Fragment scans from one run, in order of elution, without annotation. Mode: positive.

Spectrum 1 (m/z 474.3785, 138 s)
86.059,108;113.096,98;121.101,203;122.087,115;128.069,999;129.076,125;137.061,152;140.105,115;147.113,128;148.120,162;159.116,102;166.086,184;173.132,140;180.042,103;180.104,163;182.089,98;182.121,188;185.131,106;227.075,107;229.157,126;237.164,139;251.084,104;270.134,101;286.161,115;288.119,108;299.240,124;319.115,102;345.184,270;346.181,593;347.182,120;348.199,142;393.207,166;427.321,102;456.368,138;471.267,144;472.273,228

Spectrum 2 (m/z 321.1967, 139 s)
83.084,35;107.074,25;108.080,835;109.084,101;122.095,33;126.090,250;127.092,29;134.094,59;136.076,825;137.079,74;150.091,999;151.094,79;168.101,427;169.108,77;178.049,22;178.086,319;179.091,69;194.118,24;196.097,230;197.103,25;233.166,135;234.163,22;261.157,65;275.180,45

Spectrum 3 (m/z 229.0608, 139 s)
103.054,51;115.054,29;127.052,31;128.061,389;129.068,182;130.072,27;131.049,132;139.053,191;140.058,22;145.066,34;155.059,74;157.064,999;158.068,150;168.056,81;173.061,91;183.044,41;184.054,126;185.060,339;186.063,47;195.054,30;200.046,32

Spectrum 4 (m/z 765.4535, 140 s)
86.101,133;89.062,201;133.085,627;136.075,131;137.070,113;177.088,119;177.114,141;189.095,132;199.091,236;214.113,113;221.137,153;229.048,549;232.106,153;261.130,227;284.169,141;289.167,121;349.187,253;371.185,149;377.135,124;393.208,298;394.219,195;419.164,127;437.236,453;481.262,480;482.262,181;510.197,128;525.286,335;569.311,193;591.303,127;613.347,157;656.133,131;657.380,198;677.954,120;762.406,999;762.904,424;763.919,121

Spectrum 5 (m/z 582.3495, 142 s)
84.071,68;89.061,61;110.062,64;111.092,63;120.081,73;126.125,83;133.088,234;159.127,67;162.090,82;167.037,61;177.113,115;181.085,89;184.099,83;195.031,59;199.117,79;205.082,73;237.125,64;255.217,165;256.225,61;273.045,78;286.073,66;321.995,75;331.167,73;337.218,74;431.226,59;436.277,70;458.270,64;470.253,71;558.016,160;561.330,70;561.399,252;579.319,82;579.410,999;580.283,105;580.416,529

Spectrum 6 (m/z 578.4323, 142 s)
114.092,90;120.080,64;123.112,53;126.128,89;133.083,140;139.037,63;145.102,63;147.116,93;148.114,70;159.116,76;161.131,273;162.131,55;166.089,55;167.084,98;173.132,56;177.111,59;180.103,57;185.136,57;188.097,66;191.116,52;229.057,64;255.210,999;256.209,279;273.225,173;339.219,71;341.087,57;399.347,54;435.231,109;435.277,159;436.282,109;452.222,55;560.328,85;560.392,528;561.392,205;562.397,64;576.400,193

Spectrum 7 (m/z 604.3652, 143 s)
120.077,203;129.095,178;133.085,999;134.098,161;144.075,227;163.037,135;166.087,225;169.059,161;177.112,739;180.104,160;199.095,142;221.138,181;232.127,142;251.083,198;277.072,146;283.179,155;337.210,202;339.214,216;357.238,206;481.274,273;567.292,185;601.328,234;601.830,165;602.316,227

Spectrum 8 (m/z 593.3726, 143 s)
89.060,414;133.085,999;135.101,86;177.115,523;178.113,155;180.101,217;188.083,75;200.116,80;221.127,135;271.062,75;272.152,78;272.174,90;283.171,142;285.073,473;297.159,133;298.167,374;316.119,123;328.111,77;343.163,99;344.169,125;375.194,86;391.195,82;394.209,85;437.240,105;438.243,79;466.233,228;467.114,91;468.172,84;468.251,86;523.274,120;533.174,355;534.173,77;551.297,80;563.321,75;591.309,290

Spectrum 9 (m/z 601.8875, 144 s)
89.059,156;133.087,999;144.077,170;152.146,185;177.111,619;178.117,156;185.102,272;186.090,238;197.165,166;199.097,391;221.139,341;234.989,274;239.069,153;265.168,226;283.169,192;297.119,199;301.156,175;304.136,212;339.215,297;393.157,211;393.211,172;398.294,209;398.350,579;413.963,161;430.138,155;435.124,161;569.303,151;573.959,173;599.267,160;600.233,236

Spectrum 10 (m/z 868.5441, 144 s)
866.485,999

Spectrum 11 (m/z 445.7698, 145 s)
85.031,37;98.096,113;128.072,28;145.097,30;147.118,27;158.117,27;161.133,53;162.073,35;163.027,52;175.148,27;178.127,31;207.054,27;226.080,24;233.062,36;253.035,29;255.214,80;259.085,31;273.226,406;277.099,35;338.124,32;349.839,26;383.299,84;398.250,24;398.342,999;399.344,454;400.353,64;412.317,72;426.296,49;428.315,83;429.322,28;430.262,30;430.331,803;431.339,81

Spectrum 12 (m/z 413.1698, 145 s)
107.048,117;108.052,33;133.086,21;146.060,40;248.108,56;249.119,20;252.096,32;261.101,135;262.111,22;273.105,22;289.092,25;294.112,71;295.118,24;365.144,25;367.144,999;368.148,236;369.153,56

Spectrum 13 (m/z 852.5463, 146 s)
850.492,999

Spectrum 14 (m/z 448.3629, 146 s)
100.075,25;128.070,45;156.101,21;161.133,87;255.211,86;273.221,185;274.225,39;383.297,29;412.321,21;430.331,999;431.335,258;432.340,43

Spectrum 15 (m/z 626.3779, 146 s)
133.086,39;177.113,25;394.977,30;416.972,25;456.993,21;467.240,22;476.997,39;477.992,21;478.994,41;539.994,25;541.010,116;542.016,24;559.025,25;622.032,63;623.033,999;624.033,343

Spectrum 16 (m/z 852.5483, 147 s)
850.492,999

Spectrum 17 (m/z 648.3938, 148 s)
89.055,278;133.085,999;134.090,117;136.077,121;144.077,270;165.059,169;177.111,675;188.105,118;221.137,169;229.156,159;283.168,128;287.150,121;327.200,137;479.238,148;522.260,129;523.281,117;524.252,112;569.317,144;613.339,129;645.356,187;645.851,189;646.368,151

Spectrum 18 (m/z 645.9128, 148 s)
120.078,188;123.041,147;131.068,163;133.087,999;146.058,200;169.134,144;175.094,233;177.112,971;180.103,204;188.102,321;199.094,188;200.091,154;210.115,192;221.134,477;229.155,167;265.162,157;283.175,252;303.076,155;377.167,393;502.256,166;504.251,158;523.279,214;551.308,192;612.233,161;628.330,182;644.012,494;644.163,153

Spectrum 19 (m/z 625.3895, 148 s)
343.165,23;344.173,62;393.971,37;413.976,25;415.973,26;455.988,31;468.249,124;469.253,46;475.995,31;477.989,60;540.006,130;541.010,42;558.015,52;593.334,69;594.334,26;622.028,999;623.032,324

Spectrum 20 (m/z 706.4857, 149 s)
260.130,442;315.104,161;622.031,202;670.366,194;704.435,999

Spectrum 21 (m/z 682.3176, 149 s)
145.028,27;147.044,88;175.040,36;177.055,44;179.070,87;207.066,283;208.068,29;221.081,999;222.083,106;403.135,25;623.211,53

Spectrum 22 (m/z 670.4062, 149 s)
89.060,253;129.101,170;133.085,999;144.078,308;166.093,273;177.111,726;178.112,112;188.104,215;199.095,125;221.137,283;243.121,141;281.122,112;283.180,265;375.198,123;391.194,119;419.223,115;463.251,131;479.240,112;525.291,129;569.314,128;622.034,189;623.032,157;657.377,121;667.369,541;667.874,345;668.308,122;668.365,238

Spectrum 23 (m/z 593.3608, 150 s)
271.144,22;285.160,21;343.166,480;344.173,999;345.177,234;346.180,31;468.250,177;469.257,164;470.264,108

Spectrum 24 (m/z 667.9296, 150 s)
89.058,306;102.067,131;113.059,69;117.088,140;124.077,81;129.101,53;133.085,999;144.075,68;151.038,75;166.110,52;168.100,58;175.096,83;177.112,570;179.126,70;180.100,106;199.126,64;215.091,57;221.140,130;239.144,57;283.175,138;287.143,60;343.164,70;359.026,53;416.222,53;470.276,60;484.198,56;506.213,108;508.209,135;509.206,53;540.001,57;613.354,50;622.026,204;623.021,74;633.299,119;658.362,60

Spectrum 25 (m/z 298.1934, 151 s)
108.082,64;120.080,57;122.095,98;124.075,275;126.092,322;134.096,135;136.074,68;148.076,114;152.071,350;160.074,116;166.086,671;167.089,106;178.086,399;180.102,318;197.107,63;198.116,243;199.120,107;211.123,534;212.130,481;213.138,443;214.139,79;224.137,83;225.139,423;226.145,196;227.154,168;257.130,69;267.154,59;269.135,78;270.136,146;271.144,302;272.152,376;273.157,100;283.144,70;284.149,68;285.160,999;286.164,215

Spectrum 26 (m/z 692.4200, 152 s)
89.060,186;120.080,96;124.081,97;126.093,104;133.086,999;144.077,188;166.089,110;177.111,790;188.105,132;221.139,158;265.157,92;283.176,136;309.204,71;398.094,368;399.091,217;401.136,173;416.102,171;508.213,285;509.221,104;523.180,272;524.169,163;526.193,87;541.188,83;595.361,127;596.345,88;633.302,375;639.359,97;645.264,96;648.253,94;689.878,147;690.407,96

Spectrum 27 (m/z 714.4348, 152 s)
89.059,100;133.086,357;134.092,52;144.076,187;147.045,60;166.089,154;175.038,54;175.092,43;177.111,256;178.118,52;179.071,65;188.103,159;207.066,202;208.071,71;210.115,55;221.138,81;243.119,44;251.091,999;252.096,151;283.171,59;375.198,40;569.309,38;595.337,58;711.388,178;711.891,141;712.300,71;712.398,117;712.911,59

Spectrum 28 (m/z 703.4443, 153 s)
89.058,146;90.061,45;117.093,44;133.086,999;144.075,203;166.093,76;175.097,63;177.113,723;178.118,51;188.104,112;199.094,73;221.138,252;239.150,47;283.177,153;287.139,43;331.172,83;347.170,57;375.195,99;389.146,48;481.268,58;507.286,63;523.279,46;525.289,47;596.346,46;639.357,64;655.348,45;701.390,72

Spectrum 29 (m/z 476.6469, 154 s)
80.055,67;87.045,96;89.059,612;102.066,107;111.074,45;113.066,49;115.073,40;117.092,84;123.043,55;126.092,45;128.061,48;133.086,999;134.089,135;135.088,43;139.108,39;159.102,43;162.089,70;175.095,36;177.111,333;180.100,37;196.084,62;199.097,41;201.125,41;208.059,40;221.140,163;229.081,35;233.069,48;239.152,72;283.175,40;290.144,38;351.189,38;393.210,65;419.219,54;437.240,36;474.147,51;474.195,49

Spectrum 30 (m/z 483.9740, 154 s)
89.059,505;102.068,150;113.065,70;124.077,68;133.086,999;144.072,97;175.098,69;177.111,610;178.118,77;199.093,102;207.053,62;221.142,169;251.079,97;277.099,120;283.187,67;287.146,110;305.156,77;331.173,80;349.183,279;393.209,252;437.235,187;481.262,357;482.267,119

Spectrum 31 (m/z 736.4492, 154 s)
89.057,177;131.066,103;133.086,883;144.078,333;166.089,303;177.111,999;188.105,198;199.094,77;210.115,216;221.136,284;232.125,85;254.140,83;283.177,186;309.191,153;375.206,83;430.331,473;435.231,98;525.280,81;639.360,104;733.409,336;733.908,249;734.400,226

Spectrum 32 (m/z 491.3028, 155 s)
89.057,573;117.093,171;131.071,137;133.084,999;139.048,219;144.080,209;165.090,110;174.073,108;177.112,791;178.116,140;187.150,99;199.090,94;207.052,130;221.136,162;243.110,124;250.188,110;251.078,186;281.225,139;283.177,281;299.240,270;317.241,152;365.146,121;375.195,133;391.193,99;437.235,150;474.356,970;475.356,249;479.250,137;481.270,202

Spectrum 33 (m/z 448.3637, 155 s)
128.070,181;156.102,20;161.132,37;255.212,31;273.222,44;430.332,999;431.335,291;432.339,39

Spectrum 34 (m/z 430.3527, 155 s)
100.074,139;107.085,89;109.100,51;110.058,44;116.069,83;117.072,31;119.088,32;128.070,999;129.074,78;133.101,34;140.106,65;145.105,31;147.120,80;154.123,29;156.101,81;157.097,27;158.117,69;159.115,49;161.133,295;162.135,52;163.109,34;165.090,50;173.132,66;175.150,36;178.124,26;180.103,30;189.165,29;213.162,30;215.183,27;255.212,219;256.217,52;273.222,335;368.223,28;384.258,31;412.320,99;414.337,30

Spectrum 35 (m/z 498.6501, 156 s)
89.060,347;102.069,143;120.080,51;124.077,53;131.066,90;133.086,999;134.090,55;159.102,77;177.112,529;204.071,49;207.056,47;221.138,171;239.145,75;251.078,83;277.099,59;287.147,65;305.157,97;349.185,178;375.202,63;393.213,191;419.235,51;435.219,70;437.234,184;438.244,114;479.245,60;481.263,152

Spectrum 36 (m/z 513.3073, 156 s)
89.059,236;133.086,999;134.089,180;177.111,823;188.103,154;199.096,188;207.055,233;218.101,177;221.140,203;251.082,395;277.094,270;283.169,168;305.157,147;331.172,182;349.181,144;367.143,225;393.206,180;437.237,201;481.260,279;511.276,360;511.614,502

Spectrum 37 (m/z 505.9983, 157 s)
87.044,86;89.058,416;102.068,121;111.073,78;115.076,43;117.088,84;124.080,44;131.069,70;133.060,41;133.086,999;134.089,45;147.041,29;147.111,30;161.133,61;166.090,40;174.073,31;177.112,503;178.118,94;196.088,38;199.091,38;221.139,87;229.059,34;239.146,86;251.081,68;255.213,69;265.062,39;273.221,85;283.180,91;291.077,85;299.106,44;307.147,36;309.088,160;327.096,45;470.325,57;471.337,29;481.268,32

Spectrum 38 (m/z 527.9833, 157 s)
89.058,142;133.085,666;144.077,238;147.035,113;160.047,132;166.089,165;177.112,609;188.103,139;196.085,156;207.052,158;221.136,147;233.069,110;251.081,359;277.095,292;283.173,138;400.220,107;435.222,103;525.281,102;525.952,999;526.287,959

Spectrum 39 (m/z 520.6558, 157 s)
87.043,95;89.059,192;133.085,999;134.090,88;144.078,67;152.060,67;166.090,98;174.073,66;177.113,750;188.105,85;199.094,71;207.052,66;221.141,278;232.126,76;239.147,65;240.116,68;251.081,97;265.162,81;277.097,109;283.176,131;287.148,87;294.117,163;331.172,77;375.211,69;400.157,66;437.236,65;479.239,81;481.264,97

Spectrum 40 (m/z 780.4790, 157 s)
89.060,175;113.058,75;131.069,97;133.086,999;134.086,90;144.077,249;155.096,89;166.093,221;175.097,77;177.113,589;178.111,159;188.101,81;210.118,91;221.140,350;239.151,72;243.121,74;254.145,72;283.173,142;303.138,84;337.106,83;376.204,76;393.205,141;595.327,86;777.428,201;777.932,246;778.457,136

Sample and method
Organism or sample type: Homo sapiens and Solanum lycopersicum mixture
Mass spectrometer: maXis
Preparation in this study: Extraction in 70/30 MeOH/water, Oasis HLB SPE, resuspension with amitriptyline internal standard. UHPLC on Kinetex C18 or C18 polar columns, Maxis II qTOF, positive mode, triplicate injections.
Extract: 70/30 methanol/water, SPE Oasis HLB
Serum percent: 0
Material: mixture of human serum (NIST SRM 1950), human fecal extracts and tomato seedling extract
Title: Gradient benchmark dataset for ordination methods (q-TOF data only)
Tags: Non targeted LC-MS/MS, metabolomics, Benchmarking dataset, Gradient benchmarking dataset, Pyramid benchmarking dataset
Repository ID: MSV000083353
